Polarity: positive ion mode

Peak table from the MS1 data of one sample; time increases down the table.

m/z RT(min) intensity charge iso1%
560.523 17.42 3.0e1 - -
637.632 17.43 3.8e1 - -
602.568 17.43 3.7e1 - -
562.531 17.43 3.5e1 - -
659.620 17.43 3.4e1 - -
708.693 17.43 2.8e1 - -
621.432 17.43 1.6e1 - -
229.141 17.43 1.4e1 - -
505.441 17.43 1.3e1 - -
551.533 17.44 2.9e1 - -
215.126 17.44 1.9e1 - -
519.452 17.44 1.2e1 - -
764.733 17.44 1.1e1 - -
716.692 17.44 2.9e1 - -
217.106 17.44 2.8e1 - -
696.677 17.44 2.3e1 - -
572.521 17.44 1.9e1 - -
777.718 17.44 1.0e1 - -
603.566 17.45 3.0e1 - -
689.660 17.45 1.7e1 - -
130.159 17.45 7.1e0 - -
661.638 17.46 3.5e1 - -
674.655 17.46 3.2e1 - -
686.663 17.46 3.1e1 - -
575.532 17.46 2.8e1 - -
666.676 17.46 2.5e1 - -
687.636 17.46 1.8e1 - -
112.090 17.46 1.3e1 - -
619.596 17.47 3.6e1 - -
579.573 17.47 3.0e1 - -
477.427 17.47 1.5e1 - -
149.937 17.47 1.5e1 - -
544.493 17.47 1.3e1 - -
704.696 17.49 3.5e1 - -
550.533 17.49 3.4e1 - -
595.602 17.49 2.9e1 - -
738.756 17.49 1.3e1 - -
658.620 17.50 2.9e1 - -
696.690 17.50 2.6e1 - -
103.962 17.50 1.8e1 - -
